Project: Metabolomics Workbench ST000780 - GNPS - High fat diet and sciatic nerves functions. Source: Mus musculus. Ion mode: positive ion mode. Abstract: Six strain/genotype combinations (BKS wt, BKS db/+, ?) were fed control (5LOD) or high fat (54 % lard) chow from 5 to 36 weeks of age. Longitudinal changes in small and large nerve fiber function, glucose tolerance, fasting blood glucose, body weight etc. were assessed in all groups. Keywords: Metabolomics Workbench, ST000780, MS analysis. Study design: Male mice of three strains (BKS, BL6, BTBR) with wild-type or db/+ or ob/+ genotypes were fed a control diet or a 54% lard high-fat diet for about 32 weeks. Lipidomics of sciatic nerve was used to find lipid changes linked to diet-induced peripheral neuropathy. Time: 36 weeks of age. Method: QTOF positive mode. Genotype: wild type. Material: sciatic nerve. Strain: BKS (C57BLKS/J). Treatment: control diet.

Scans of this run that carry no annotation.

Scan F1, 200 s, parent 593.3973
463.339; 1000
575.394; 458
593.398; 319
195.036; 120
386.300; 105
565.361; 86
463.372; 85
149.072; 75
533.238; 44

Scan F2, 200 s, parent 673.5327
329.241; 1000
673.539; 789
367.281; 299
574.319; 288
548.025; 182
195.034; 152
615.382; 103
119.089; 102
547.008; 97
329.321; 85
560.076; 61
181.167; 42

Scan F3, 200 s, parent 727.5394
667.516; 1000
443.268; 298
607.493; 266
323.225; 170
309.214; 151
383.249; 131
727.536; 106
668.534; 63
195.038; 53
367.294; 53
341.234; 50

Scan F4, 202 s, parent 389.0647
195.036; 1000
116.968; 284
371.054; 205
389.064; 69
134.978; 46

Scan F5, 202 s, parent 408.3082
250.178; 1000
221.175; 771
408.308; 459
266.174; 286
362.303; 206
81.020; 172
206.151; 117
220.167; 91
178.120; 87
164.106; 78
150.088; 77
192.135; 68
149.024; 60
94.027; 60
249.170; 60
248.162; 57
294.168; 52
222.182; 51
236.162; 43
136.074; 43

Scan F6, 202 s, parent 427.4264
100.113; 1000
328.318; 531
367.374; 324
232.983; 102
307.250; 84
59.063; 77
367.273; 73
367.410; 55
195.054; 53
324.326; 52
83.085; 44
85.030; 43
217.030; 42

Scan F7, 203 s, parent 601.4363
601.434; 1000
413.319; 219
59.063; 101
543.378; 96
525.369; 71
481.216; 54
542.316; 32
541.239; 31
336.289; 19
149.075; 16
599.520; 15
584.401; 15
543.275; 14
446.220; 13

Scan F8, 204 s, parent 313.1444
91.055; 1000
149.022; 803
205.087; 463
119.089; 220
118.089; 179
59.067; 70
296.286; 63
278.217; 61
100.109; 55

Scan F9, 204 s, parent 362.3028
327.290; 1000
345.300; 494
253.252; 224
362.303; 130
271.261; 65
85.103; 54
57.073; 48
123.116; 40

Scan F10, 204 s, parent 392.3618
59.063; 1000
392.358; 583
149.024; 429
150.027; 178
113.060; 177
234.202; 166
320.894; 150
204.200; 73
357.309; 70
375.350; 54
198.167; 52
196.041; 52
195.037; 52
333.278; 51
271.950; 46
250.199; 44

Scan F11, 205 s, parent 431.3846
237.085; 1000
195.037; 682
431.386; 391
116.967; 238
312.304; 91
413.328; 71
228.195; 58
134.980; 45
244.191; 41

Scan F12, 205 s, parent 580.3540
195.036; 1000
580.357; 239
116.967; 94

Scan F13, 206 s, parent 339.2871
339.286; 1000
158.993; 105
98.977; 101
256.972; 49
195.040; 48
219.024; 41
59.060; 28
256.958; 24
219.048; 11
219.061; 11
286.258; 6
279.035; 6
279.075; 6
278.943; 6

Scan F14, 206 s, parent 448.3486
413.324; 1000
431.337; 608
129.052; 147
147.065; 62
341.303; 53
431.366; 53
367.340; 49
195.037; 45
254.093; 41

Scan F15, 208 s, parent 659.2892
659.286; 1000
650.972; 146
574.379; 57
133.086; 53
515.306; 39
177.113; 22
89.060; 22
657.362; 17
221.134; 14
642.459; 12
341.342; 10
219.132; 10
355.799; 9
657.209; 8
642.298; 8
628.958; 8
553.270; 7
341.333; 7
199.123; 7
265.164; 7
449.789; 7
399.816; 6
385.364; 6
657.403; 6

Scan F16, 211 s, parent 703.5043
703.514; 1000
643.317; 182
184.073; 158
363.290; 134
509.306; 108
694.976; 105
363.276; 97
133.086; 86
662.279; 62
583.250; 46
400.263; 38
695.008; 38
662.324; 37
582.235; 35
505.208; 32
265.171; 31
355.794; 27
177.111; 25
643.183; 24
605.472; 24
87.045; 22
195.035; 20
363.309; 18
155.100; 18
89.063; 14
643.294; 12

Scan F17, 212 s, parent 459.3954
459.400; 1000
59.063; 521
100.113; 207
325.222; 90
442.381; 52
371.210; 48
101.118; 40
323.229; 33
301.160; 26
83.086; 24
101.112; 24
401.349; 22

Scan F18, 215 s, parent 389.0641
195.037; 1000
116.968; 283
371.055; 191
389.066; 57
134.978; 45

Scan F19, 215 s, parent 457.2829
323.225; 1000
457.285; 697
397.261; 140
341.239; 121
398.331; 81
396.987; 54
85.030; 54

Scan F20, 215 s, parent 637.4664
637.470; 1000
628.958; 196
579.417; 63
502.819; 52
177.114; 50
133.087; 48
581.247; 44
89.062; 31
195.037; 30
577.295; 27
385.364; 23
71.088; 20
221.136; 19
525.182; 16
341.338; 15
503.275; 14
620.476; 14
513.267; 13
443.218; 12
399.818; 11
520.333; 10
576.399; 8
397.249; 8

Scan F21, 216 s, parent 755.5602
480.278; 1000
755.568; 686
498.290; 499
462.265; 324
738.535; 307
323.228; 161
355.267; 128
681.534; 103
415.270; 89
337.256; 77
397.268; 69
663.508; 51
126.025; 49
381.297; 42

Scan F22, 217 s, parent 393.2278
149.024; 1000
150.026; 709
151.028; 267
217.023; 236
59.063; 211
149.041; 209
167.034; 162
195.033; 144
332.963; 83
280.188; 76
100.113; 69
167.046; 59
376.325; 44

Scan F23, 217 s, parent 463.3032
381.296; 1000
463.299; 323
403.281; 210
104.992; 81
329.238; 53

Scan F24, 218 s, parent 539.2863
479.266; 1000
539.288; 354
405.229; 266
381.295; 62
213.003; 54
419.263; 50

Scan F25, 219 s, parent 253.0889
195.037; 1000
116.968; 648
59.063; 354
253.091; 95

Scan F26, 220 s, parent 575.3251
217.017; 1000
575.326; 287
381.299; 101

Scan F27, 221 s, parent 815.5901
457.283; 1000
815.592; 748
755.570; 333
323.226; 290
397.263; 109
681.532; 104
663.525; 103
415.271; 72
341.235; 42

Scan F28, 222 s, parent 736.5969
378.290; 1000
360.320; 953
557.443; 892
342.308; 642
361.321; 596
359.316; 587
377.345; 503
341.305; 424
343.311; 370
378.349; 339
376.340; 325
268.272; 117
736.598; 117
267.268; 110
323.228; 79
415.272; 63
245.157; 47
269.277; 43

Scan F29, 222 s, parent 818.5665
818.564; 1000
460.258; 696
323.225; 194
397.263; 71
755.571; 38
756.568; 34

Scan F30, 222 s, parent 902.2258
723.070; 1000
690.568; 445
755.572; 249
323.229; 131
902.227; 121
681.521; 99
397.266; 88
663.522; 76
415.274; 48
460.252; 47
723.115; 46
690.530; 42

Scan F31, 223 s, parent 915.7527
557.443; 1000
378.290; 438
736.598; 292

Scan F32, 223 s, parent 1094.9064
557.443; 1000
736.597; 354
378.289; 229
915.755; 86
557.941; 84
737.098; 50

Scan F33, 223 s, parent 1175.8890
755.565; 1000
817.598; 262
816.591; 181
1113.875; 94
663.525; 65
1175.900; 60
457.283; 57
815.595; 55
757.570; 54
458.287; 50
681.535; 49
756.576; 42
415.274; 40

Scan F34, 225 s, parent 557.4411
378.290; 1000
557.443; 713
323.227; 239
415.272; 113
245.159; 89
223.049; 51

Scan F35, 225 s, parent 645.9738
466.818; 1000
513.266; 707
645.969; 464
531.275; 392

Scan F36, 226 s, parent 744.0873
564.929; 1000
385.777; 609
381.299; 417
708.602; 301
430.251; 269
442.336; 249
338.204; 211
744.084; 180
441.339; 168
341.308; 162
412.238; 132
383.305; 117
486.268; 88
504.284; 78
608.567; 66
564.408; 60
696.512; 60
267.264; 57
355.079; 52
359.324; 46
564.966; 43
382.300; 42

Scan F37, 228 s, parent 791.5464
791.545; 1000
755.568; 297
681.533; 219
323.226; 218
663.522; 153
397.262; 105
415.274; 100
433.239; 90
606.552; 48
489.308; 26
341.236; 23

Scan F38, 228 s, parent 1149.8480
791.547; 1000
755.568; 167
1149.853; 127
681.533; 43

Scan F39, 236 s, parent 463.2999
381.298; 1000
463.299; 363
403.282; 193
104.993; 96
329.248; 84
195.038; 59

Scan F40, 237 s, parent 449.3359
59.063; 1000
449.337; 939
255.002; 190
195.036; 129
431.020; 100
114.091; 72
389.253; 71
414.336; 68
116.970; 60
346.928; 54
388.974; 46
362.886; 44

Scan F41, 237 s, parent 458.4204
100.113; 1000
324.230; 942
458.419; 763
323.223; 188
398.265; 172
83.087; 78
342.244; 78
441.378; 51
360.242; 43

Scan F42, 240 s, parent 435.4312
100.113; 1000
435.432; 454
314.987; 150
195.036; 101
83.087; 95
326.309; 65
400.352; 56
375.281; 50
375.011; 46
418.359; 45
312.302; 42

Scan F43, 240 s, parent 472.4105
472.415; 1000
59.063; 307
338.196; 123
341.307; 51
413.275; 50
454.357; 34
353.250; 30
100.111; 28
85.027; 25
149.024; 24
411.976; 24
454.258; 17

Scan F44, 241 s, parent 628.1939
371.101; 1000
355.070; 896
628.194; 578
445.118; 260
223.064; 248
281.051; 199
266.999; 195
341.018; 162
429.090; 146
297.083; 96
207.031; 77
593.154; 77
611.165; 67
241.075; 42

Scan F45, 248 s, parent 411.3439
411.342; 1000
217.019; 531
394.392; 122
394.231; 100
149.022; 97
150.025; 90
195.037; 58
293.001; 49
151.030; 48
152.028; 33
394.309; 21

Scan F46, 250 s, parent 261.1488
98.976; 1000
160.005; 508
141.005; 413
140.002; 409
99.979; 394
158.997; 333
159.031; 251
201.063; 245
160.042; 232
201.028; 184
219.061; 128
200.057; 122
201.046; 92
157.061; 81
99.988; 65
71.950; 64
159.972; 55

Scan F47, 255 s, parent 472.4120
472.414; 1000
59.063; 492
352.255; 245
338.242; 231
100.113; 176
414.256; 128
352.281; 84
412.033; 73
101.118; 72
413.247; 55
412.381; 55
338.195; 50
147.129; 33

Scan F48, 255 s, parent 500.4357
500.437; 1000
100.113; 799
465.300; 537
441.286; 327
374.973; 241
142.092; 148
83.087; 142
192.984; 130
148.020; 114
323.227; 56
59.062; 48
196.976; 44

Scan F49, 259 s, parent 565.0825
371.056; 1000
195.037; 544
424.389; 284
423.386; 129
329.007; 103
116.968; 62

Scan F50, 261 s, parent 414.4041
59.063; 1000
414.403; 959
232.980; 178
301.135; 157
88.079; 134
354.064; 130
100.113; 128
294.007; 122
293.007; 115
233.991; 63
302.144; 62
397.385; 59
148.889; 55
354.027; 45

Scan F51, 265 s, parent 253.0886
195.036; 1000
116.968; 714
59.063; 452
253.090; 113
134.979; 57
